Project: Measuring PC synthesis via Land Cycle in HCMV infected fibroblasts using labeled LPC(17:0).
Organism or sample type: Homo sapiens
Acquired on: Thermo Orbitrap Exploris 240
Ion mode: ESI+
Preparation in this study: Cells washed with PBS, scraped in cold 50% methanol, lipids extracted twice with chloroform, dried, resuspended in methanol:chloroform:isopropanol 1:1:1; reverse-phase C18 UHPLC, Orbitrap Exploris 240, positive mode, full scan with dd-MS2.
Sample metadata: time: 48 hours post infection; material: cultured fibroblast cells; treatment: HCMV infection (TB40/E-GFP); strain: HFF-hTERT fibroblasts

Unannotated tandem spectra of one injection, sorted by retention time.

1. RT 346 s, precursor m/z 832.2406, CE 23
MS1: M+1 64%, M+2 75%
355.070|100
299.061|31
184.073|29
239.095|18
429.089|17
281.051|13
503.107|12
221.085|11
415.036|9
359.030|9
355.096|9
88.978|7
527.050|7
577.133|7

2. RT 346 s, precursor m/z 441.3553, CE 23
441.355|100
243.922|2
250.987|2
90.977|2
298.308|2
228.939|2
66.964|2
65.072|2
346.387|2
89.923|2

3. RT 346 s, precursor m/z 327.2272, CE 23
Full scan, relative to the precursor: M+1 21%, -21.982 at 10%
327.227|100
202.089|5
111.913|3
191.133|3
69.930|3

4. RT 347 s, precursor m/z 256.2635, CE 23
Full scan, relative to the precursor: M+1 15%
256.263|100

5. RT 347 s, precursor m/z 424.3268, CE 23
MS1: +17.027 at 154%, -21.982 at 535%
424.328|100
53.082|5
377.955|5

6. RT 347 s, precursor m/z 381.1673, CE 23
381.167|100
52.922|2
100.985|2
219.871|2

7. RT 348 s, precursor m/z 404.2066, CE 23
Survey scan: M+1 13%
194.908|100
273.945|96
100.964|93
173.884|91
147.053|91
195.076|89
83.903|83

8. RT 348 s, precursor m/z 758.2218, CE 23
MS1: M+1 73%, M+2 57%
299.062|100
429.089|71
184.073|63
503.107|61
355.070|46
415.037|40
359.029|33
281.051|32
239.095|19
221.084|17
341.017|14
225.043|11
295.104|10
149.045|8

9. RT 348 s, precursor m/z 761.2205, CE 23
184.073|100
300.063|11
299.062|9
430.089|7
506.108|7
239.096|5
361.026|5
202.089|5
301.061|5
742.538|5
356.072|5
281.052|4
431.089|4
360.028|4

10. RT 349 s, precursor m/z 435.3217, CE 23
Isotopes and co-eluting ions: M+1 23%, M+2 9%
58.041|100
401.470|98
432.827|95
335.786|94
168.935|93
175.128|89
343.200|84
102.915|83
313.744|82

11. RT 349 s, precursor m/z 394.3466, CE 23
394.347|100
161.897|3
66.934|3
356.141|3
172.867|3
55.902|2
85.016|2
203.224|2

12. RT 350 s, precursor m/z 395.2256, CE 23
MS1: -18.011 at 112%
323.097|100
374.206|99
96.857|87

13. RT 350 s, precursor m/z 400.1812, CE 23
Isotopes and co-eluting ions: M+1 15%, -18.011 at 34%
400.181|100
382.405|7
134.117|6
251.745|3
223.167|3
54.060|3
72.957|3
53.055|3

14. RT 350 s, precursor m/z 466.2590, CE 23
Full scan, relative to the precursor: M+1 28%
108.107|100
73.889|91
93.088|88
50.916|82
458.678|82
179.231|82
276.698|80
455.160|80

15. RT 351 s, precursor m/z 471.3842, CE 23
237.134|100
405.322|76
151.975|63
177.046|58
463.828|58
81.889|56
237.755|55
193.972|53
262.853|51
205.950|49
268.045|47

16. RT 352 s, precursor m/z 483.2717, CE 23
483.272|100
206.780|3
233.963|3
273.777|3
85.919|3
114.874|3

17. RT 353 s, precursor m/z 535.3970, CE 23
535.397|100
299.061|8
202.066|5
415.037|3
302.967|3
281.051|3
148.941|3
242.805|3

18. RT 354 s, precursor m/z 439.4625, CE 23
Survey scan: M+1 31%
194.110|100
104.852|94
93.942|91
193.018|85
221.955|84
201.905|83

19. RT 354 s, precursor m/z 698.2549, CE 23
369.122|100
184.073|76
239.095|57
221.085|48
295.103|48
299.063|23

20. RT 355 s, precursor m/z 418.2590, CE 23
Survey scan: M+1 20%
202.066|100
73.021|61
272.298|57
248.109|57

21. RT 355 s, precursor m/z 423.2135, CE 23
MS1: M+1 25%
423.214|100
133.086|3
53.024|3
71.092|2
53.911|2
82.007|2
89.059|2

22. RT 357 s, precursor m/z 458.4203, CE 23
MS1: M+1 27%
237.080|100
58.969|82
87.982|78
57.993|76
60.949|68
264.263|68
51.078|65
96.877|62

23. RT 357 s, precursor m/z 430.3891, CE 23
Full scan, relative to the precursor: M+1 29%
360.028|100
359.028|38
342.019|32
361.027|24
202.066|24
253.038|16
197.102|15
355.947|14
141.080|14

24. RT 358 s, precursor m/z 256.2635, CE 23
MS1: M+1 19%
256.263|100

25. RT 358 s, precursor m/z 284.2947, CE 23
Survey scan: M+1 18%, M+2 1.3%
284.295|100

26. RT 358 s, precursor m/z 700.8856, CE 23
314.084|100
700.884|27
315.089|10
202.089|4

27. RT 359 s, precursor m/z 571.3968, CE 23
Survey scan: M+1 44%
571.397|100
355.650|1
88.979|1
500.213|1

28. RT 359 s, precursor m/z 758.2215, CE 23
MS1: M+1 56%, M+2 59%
299.062|100
184.073|76
429.088|57
503.108|57
355.070|40
415.037|35
281.051|32
359.029|28
239.095|20
221.085|10
740.523|10
149.045|9
225.043|8
341.018|8

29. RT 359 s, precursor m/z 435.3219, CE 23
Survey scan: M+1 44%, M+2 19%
137.852|100
321.222|99
395.429|98
377.729|95
138.184|90
300.025|79

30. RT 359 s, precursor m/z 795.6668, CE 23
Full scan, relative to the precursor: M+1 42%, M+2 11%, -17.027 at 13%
184.074|100
117.091|76
175.133|72
483.355|40
737.469|31
233.175|28
444.927|27
132.961|27
88.978|26
477.736|26
752.172|24
92.945|23

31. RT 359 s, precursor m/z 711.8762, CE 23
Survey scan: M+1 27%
711.876|100
336.067|27
702.870|13
703.372|6
573.249|2
235.874|2
685.962|2
456.470|2
169.006|2
155.865|2

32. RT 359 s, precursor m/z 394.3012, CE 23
394.301|100
209.117|6
145.122|3
148.875|3
349.379|3
88.971|3
55.030|3

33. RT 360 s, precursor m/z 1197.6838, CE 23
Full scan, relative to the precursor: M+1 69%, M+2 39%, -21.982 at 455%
1197.683|100
1179.672|19
336.066|15
884.606|15
885.606|2
1180.675|2
520.508|1
906.583|1
1191.667|1

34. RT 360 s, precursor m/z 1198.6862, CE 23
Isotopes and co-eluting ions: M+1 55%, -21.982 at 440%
1198.687|100
1180.676|19
336.067|15
885.610|11
884.608|8
337.070|3
1179.671|3
1181.683|2
433.079|1
503.500|1
1053.638|1
623.558|1
689.220|1
366.982|1

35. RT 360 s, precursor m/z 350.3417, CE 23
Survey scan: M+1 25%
350.342|100
82.560|1
175.085|1
62.209|1
196.322|1
125.807|1
68.519|1
59.878|1
83.244|1
79.188|1

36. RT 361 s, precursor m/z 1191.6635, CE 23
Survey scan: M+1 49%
1191.670|100
900.580|33
542.300|26
884.607|19
885.607|4
321.049|4
1173.661|3
780.529|3
261.029|3
901.577|2
662.340|2
1184.681|2
892.589|2
899.221|1

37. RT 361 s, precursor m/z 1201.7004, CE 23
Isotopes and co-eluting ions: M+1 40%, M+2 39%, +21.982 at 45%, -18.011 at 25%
910.604|100
1201.698|90
884.607|67
1183.688|24
885.609|22
911.607|10
892.592|8
1197.680|8
1157.708|6
886.614|5
336.068|5
1198.686|4
500.601|3
850.095|3

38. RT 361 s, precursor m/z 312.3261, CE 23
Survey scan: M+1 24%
312.326|100

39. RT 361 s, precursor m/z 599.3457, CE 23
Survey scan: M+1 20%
599.346|100
314.084|92
590.343|34
590.842|19
264.268|8
510.413|7
323.665|7
530.086|6
238.799|6

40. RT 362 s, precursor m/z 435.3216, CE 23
435.326|100
52.941|36
422.006|34
54.918|34

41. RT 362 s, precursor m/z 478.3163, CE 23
282.368|100
66.549|98
61.522|98
64.149|95
163.345|95
97.690|93
88.679|93
85.038|91
116.371|91

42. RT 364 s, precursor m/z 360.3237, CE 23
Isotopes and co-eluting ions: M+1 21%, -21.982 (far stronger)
360.324|100
202.089|1

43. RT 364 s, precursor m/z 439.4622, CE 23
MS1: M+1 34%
379.400|100
94.938|77
198.095|77
218.143|75
264.144|71

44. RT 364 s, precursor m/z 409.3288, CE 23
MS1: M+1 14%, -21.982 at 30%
409.329|100
202.089|4
291.706|2
67.970|2

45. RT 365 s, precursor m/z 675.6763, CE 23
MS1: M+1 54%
184.073|100
338.341|44
185.077|14
202.089|13
454.033|9
416.819|8
214.092|8
77.941|8
375.186|7

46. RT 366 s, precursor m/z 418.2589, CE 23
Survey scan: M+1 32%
78.725|100
57.731|88
221.641|85
266.636|84
89.545|81
52.182|80
71.601|77

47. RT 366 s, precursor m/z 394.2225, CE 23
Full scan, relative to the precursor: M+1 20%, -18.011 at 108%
209.117|100
235.238|84
216.175|75
51.956|74
273.828|70
294.348|66

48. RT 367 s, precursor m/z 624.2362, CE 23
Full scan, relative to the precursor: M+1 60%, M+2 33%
295.103|100
239.095|89
221.084|54
284.247|40
310.825|39
263.198|38
177.873|38

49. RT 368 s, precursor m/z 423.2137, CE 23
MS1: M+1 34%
423.214|100
89.059|4
134.874|2
59.924|2

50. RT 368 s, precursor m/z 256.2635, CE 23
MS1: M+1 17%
256.263|100

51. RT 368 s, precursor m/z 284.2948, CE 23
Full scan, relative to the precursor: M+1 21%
284.295|100

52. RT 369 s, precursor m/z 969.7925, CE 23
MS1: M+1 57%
117.091|100
175.133|94
233.175|60
291.219|19
490.224|17
462.200|16
785.466|16
663.677|16
336.822|16
718.431|15
402.927|15
307.705|15
493.716|14

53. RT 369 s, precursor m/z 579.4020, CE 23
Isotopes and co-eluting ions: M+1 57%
579.407|100
202.066|59
485.399|42
86.907|41
327.919|41
330.077|38
377.270|36
254.183|35
139.107|33

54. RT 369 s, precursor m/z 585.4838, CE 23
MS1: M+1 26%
89.060|100
397.331|58
425.363|58
133.086|55
272.774|52
221.138|45
88.978|41
333.395|40
89.063|36

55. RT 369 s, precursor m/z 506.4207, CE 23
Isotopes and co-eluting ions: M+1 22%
190.178|100
60.933|96
210.947|93
458.047|88
208.890|87
459.759|85
93.924|80

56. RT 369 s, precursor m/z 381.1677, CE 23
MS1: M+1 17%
381.167|100
52.031|2
289.993|2
200.908|2
66.902|2
340.730|2
266.088|2
55.077|2

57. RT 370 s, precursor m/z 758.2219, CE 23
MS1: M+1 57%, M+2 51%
299.062|100
503.107|54
429.089|51
415.036|45
355.070|37
359.028|32
184.073|29
281.051|28
239.095|16
221.085|14
149.045|9
295.104|8
167.056|8
617.515|7

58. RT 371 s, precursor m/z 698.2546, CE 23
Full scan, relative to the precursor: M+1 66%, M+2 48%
639.398|100
515.406|49
239.095|42
369.122|40
221.084|35
146.982|34
184.073|29
295.104|27
145.981|17
299.062|17
257.722|15
202.182|15
568.848|13
313.111|13

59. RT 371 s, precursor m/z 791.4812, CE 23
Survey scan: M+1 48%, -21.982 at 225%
791.481|100
606.553|19
184.073|11
605.549|3
773.586|1
684.987|1
420.999|1
103.139|1
95.080|1
233.264|1
195.772|1
310.084|1
390.679|1
309.270|1

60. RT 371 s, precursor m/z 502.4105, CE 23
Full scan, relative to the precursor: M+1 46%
299.062|100
415.039|47
359.027|40
281.051|35
368.653|30
264.774|25
144.042|23
148.177|22

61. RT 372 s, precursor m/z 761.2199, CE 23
184.073|100
761.221|14
506.106|13
505.106|12
504.107|10
299.061|10
300.063|9
431.088|8
743.545|8
742.537|7
358.067|7
432.088|6
429.089|5
430.090|5

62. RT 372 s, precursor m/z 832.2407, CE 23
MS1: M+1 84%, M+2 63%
355.070|100
299.061|29
184.073|28
221.085|16
415.037|13
281.052|12
239.095|11
429.089|9
359.030|8
188.072|6
297.847|5
671.615|5
489.053|5
208.213|5

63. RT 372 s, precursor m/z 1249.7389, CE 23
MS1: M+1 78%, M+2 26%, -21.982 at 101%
1249.738|100

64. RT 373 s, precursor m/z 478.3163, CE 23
76.901|100
99.086|98
201.850|84
260.744|84
76.028|82

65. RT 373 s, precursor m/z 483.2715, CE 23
203.085|100
327.203|25
467.354|23
89.059|22
335.204|21
317.114|19
56.908|18
290.788|17
317.845|17

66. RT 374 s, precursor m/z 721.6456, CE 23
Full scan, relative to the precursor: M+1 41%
721.645|100
184.073|16
202.089|1
467.362|1
703.573|1
80.948|1
380.316|1
323.794|1
99.949|1
239.075|1

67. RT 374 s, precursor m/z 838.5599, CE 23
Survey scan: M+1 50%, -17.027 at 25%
184.073|100
838.566|54
339.290|49
385.273|34
207.998|16
653.551|16
242.233|14
150.928|14
620.726|13
656.723|13
354.928|12

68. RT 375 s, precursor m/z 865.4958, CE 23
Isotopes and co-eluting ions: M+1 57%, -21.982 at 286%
865.496|100
509.203|1
463.218|1

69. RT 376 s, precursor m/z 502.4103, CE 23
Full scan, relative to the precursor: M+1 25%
299.062|100
415.036|67
281.051|47
489.415|33
167.056|32
342.271|20
151.896|20
344.976|19
467.478|18
416.036|17
258.022|17
263.217|16
83.884|15
214.160|15

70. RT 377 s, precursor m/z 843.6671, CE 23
505.232|100
459.248|46
407.255|13
506.236|12
559.383|11
339.289|6
385.274|5
120.966|4
460.251|4
184.074|3

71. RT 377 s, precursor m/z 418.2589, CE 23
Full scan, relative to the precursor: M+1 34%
416.239|100
404.737|91
61.033|89
144.095|87
297.189|85
266.234|79
309.132|79
284.123|77

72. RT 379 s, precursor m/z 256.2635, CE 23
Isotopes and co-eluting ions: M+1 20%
256.263|100

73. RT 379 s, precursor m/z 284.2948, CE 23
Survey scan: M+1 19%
284.295|100

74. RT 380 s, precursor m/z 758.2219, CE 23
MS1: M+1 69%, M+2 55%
299.062|100
503.107|67
429.089|65
355.070|57
415.036|42
281.051|39
359.028|33
184.073|32
239.095|19
221.085|15
167.056|13
617.516|12
225.043|11
295.104|10

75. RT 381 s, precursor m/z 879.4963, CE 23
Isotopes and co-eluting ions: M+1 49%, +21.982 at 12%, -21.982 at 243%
879.496|100
286.990|19
523.173|1
697.521|1
184.073|1
134.062|1
344.909|1
377.108|1
324.261|1
231.942|1
302.038|1
138.849|1

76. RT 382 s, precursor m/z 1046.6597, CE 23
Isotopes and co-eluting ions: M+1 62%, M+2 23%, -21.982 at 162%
1046.660|100
884.604|1

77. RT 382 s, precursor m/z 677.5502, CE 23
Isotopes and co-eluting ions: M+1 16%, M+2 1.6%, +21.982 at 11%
184.073|100

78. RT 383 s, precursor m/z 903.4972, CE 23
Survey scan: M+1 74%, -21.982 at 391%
903.497|100
286.990|21
643.527|2
647.256|1
313.083|1
832.731|1
319.381|1
164.905|1
899.208|1
498.419|1

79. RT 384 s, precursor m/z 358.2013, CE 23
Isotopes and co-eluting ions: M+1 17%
358.201|100
109.887|29

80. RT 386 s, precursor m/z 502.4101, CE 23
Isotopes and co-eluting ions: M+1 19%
415.036|100
299.062|97
341.269|69
359.028|54
281.049|42
168.804|40
161.181|40
92.067|38
356.979|36
149.045|35
266.174|34
217.856|33
359.816|33
435.786|33

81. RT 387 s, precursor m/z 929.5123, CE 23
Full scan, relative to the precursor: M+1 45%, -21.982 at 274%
929.513|100
286.990|20
793.493|1
647.258|1

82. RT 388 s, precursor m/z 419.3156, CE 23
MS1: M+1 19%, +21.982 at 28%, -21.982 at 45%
363.172|100
115.886|45
272.076|43
56.895|38
71.061|38
57.070|37
125.951|35
184.071|33

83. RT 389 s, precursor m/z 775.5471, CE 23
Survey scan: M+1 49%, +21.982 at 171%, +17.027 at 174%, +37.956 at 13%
184.073|100
339.289|54
185.077|7
582.874|4
321.911|3
222.125|3
198.958|3

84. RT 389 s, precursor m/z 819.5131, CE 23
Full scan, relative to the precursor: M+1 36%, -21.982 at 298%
819.512|100
184.073|1
481.229|1
463.219|1

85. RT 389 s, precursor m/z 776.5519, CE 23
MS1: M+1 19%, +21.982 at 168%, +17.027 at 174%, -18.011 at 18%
184.073|100
339.290|5
340.294|4

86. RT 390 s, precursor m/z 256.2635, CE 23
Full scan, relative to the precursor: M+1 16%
256.263|100

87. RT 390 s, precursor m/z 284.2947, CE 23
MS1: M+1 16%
284.294|100

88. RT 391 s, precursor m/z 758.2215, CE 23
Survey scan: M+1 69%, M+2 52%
299.061|100
429.088|60
355.070|49
503.107|48
415.036|42
359.028|39
281.051|26
184.073|24
239.095|19
700.487|18
221.084|16
207.998|14
339.290|10
225.043|10

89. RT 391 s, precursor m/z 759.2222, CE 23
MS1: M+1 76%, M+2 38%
299.061|100
504.109|68
430.088|65
300.062|53
184.073|53
429.088|45
281.051|39
503.108|38
355.070|37
416.036|35
415.037|30
359.029|27
356.071|25
221.084|24

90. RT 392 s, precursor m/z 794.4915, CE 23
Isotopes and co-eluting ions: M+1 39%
726.504|100
667.430|28
184.073|9
543.438|6
794.493|5
727.510|5

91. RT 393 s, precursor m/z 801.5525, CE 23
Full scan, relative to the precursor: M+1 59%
219.174|100
184.073|87
742.452|10
618.458|6
185.077|5
783.576|4
741.557|4
743.565|3
